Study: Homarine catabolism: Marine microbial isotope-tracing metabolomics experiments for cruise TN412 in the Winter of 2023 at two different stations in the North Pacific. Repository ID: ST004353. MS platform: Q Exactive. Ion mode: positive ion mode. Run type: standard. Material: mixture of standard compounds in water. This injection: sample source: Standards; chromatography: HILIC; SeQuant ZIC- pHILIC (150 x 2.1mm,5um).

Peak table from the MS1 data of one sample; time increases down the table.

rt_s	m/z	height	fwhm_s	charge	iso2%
696	132.472	7.8e4	5	-	-
696	70.066	6.6e4	35	-	-
696	215.102	4.7e4	12	-	-
696	343.165	4.1e4	6	-	-
696	223.097	3.7e4	9	-	-
697	234.077	1.5e5	11	-	-
697	280.092	1.3e5	6	-	-
697	80.050	9.8e4	44	-	-
697	312.116	8.1e4	14	-	-
697	242.064	7.3e4	12	-	-
697	131.684	6.8e4	9	-	-
697	299.055	5.6e4	7	-	-
697	121.958	5.0e4	11	-	-
697	382.058	4.5e4	6	-	-
697	123.986	4.4e4	13	-	-
697	227.150	4.3e4	13	-	-
697	320.072	3.9e4	8	-	-
697	97.065	3.7e4	11	-	-
697	84.064	3.4e4	20	-	-
698	440.111	1.9e5	9	-	-
698	312.104	1.6e5	12	-	-
698	184.074	1.2e5	7	-	-
698	98.985	6.6e4	11	-	-
698	336.088	5.8e4	10	-	-
698	115.051	5.7e4	8	-	-
698	213.094	5.1e4	7	-	-
699	321.106	2.0e5	11	1	-
699	95.050	1.2e5	4	-	-
699	270.148	6.6e4	10	-	-
699	161.092	5.6e4	6	-	-
699	60.058	5.5e4	27	-	-
699	379.097	5.1e4	9	-	-
699	162.985	4.5e4	55	-	-
700	140.004	2.5e5	41	-	-
700	285.075	5.0e4	10	-	-
700	313.144	4.1e4	19	-	-
701	363.089	1.0e5	43	-	-
701	128.107	6.5e4	36	-	-
701	94.547	1.2e5	16	-	-
701	101.027	9.4e4	5	-	-
701	284.295	6.7e4	12	-	-
701	368.098	6.3e4	23	-	-
701	330.115	4.6e4	13	-	-
701	437.997	3.8e4	92	-	-
703	118.035	9.8e4	9	-	-
703	314.998	6.1e4	16	-	-
703	154.948	4.2e4	21	-	-
703	336.326	3.2e4	36	-	-
704	161.096	4.6e4	45	-	-
705	214.972	3.0e4	20	-	-
706	216.095	5.4e4	17	-	-
706	188.092	4.9e4	10	-	-
706	233.981	4.0e4	36	-	-
707	171.065	6.5e4	14	-	-
707	206.103	5.8e4	14	-	-
708	272.970	3.9e4	53	-	-
708	97.089	3.7e4	26	-	-
708	114.559	3.4e4	13	-	-
709	212.938	3.3e4	17	-	-
710	95.050	9.2e4	15	-	-
710	129.066	3.8e4	31	-	-
710	116.989	3.1e4	9	-	-
711	141.005	6.2e4	46	-	-
712	239.985	5.7e4	32	-	-
712	60.058	5.1e4	4	-	-
712	64.017	3.5e4	39	-	-
712	328.978	3.0e4	15	-	-
713	180.045	1.2e5	107	-	-
713	146.980	1.1e5	209	-	-
713	112.051	3.3e4	22	-	-
713	138.028	3.2e4	26	-	-
713	320.109	5.0e4	18	-	-
713	400.244	3.1e4	42	-	-
714	254.999	3.0e4	30	-	-
715	210.072	1.1e5	12	-	-
715	102.055	1.1e5	21	-	-
715	171.077	1.0e5	13	-	-
715	148.074	6.8e4	11	-	-
715	199.006	6.3e4	8	-	-
716	101.071	1.4e5	16	-	-
716	60.058	5.1e4	12	-	-
716	131.047	3.2e4	13	-	-
716	148.083	3.0e4	9	-	-
717	279.083	9.8e4	13	1	-
717	220.133	4.7e4	80	-	-
717	197.995	3.7e4	25	-	-
717	87.045	3.1e4	29	-	-
718	203.115	2.7e5	15	2	-
718	98.072	1.5e5	5	-	-
718	102.034	1.0e5	80	-	-
718	134.064	4.5e4	14	-	-
718	216.095	3.9e4	8	-	-
721	114.092	3.6e5	44	-	-
721	94.546	1.3e5	15	-	-
721	259.008	4.8e4	42	-	-
721	396.187	3.3e4	13	-	-
721	241.004	3.2e4	61	-	-
722	196.057	1.1e5	15	-	-
722	116.035	4.0e4	16	-	-
723	87.056	1.1e5	15	-	-
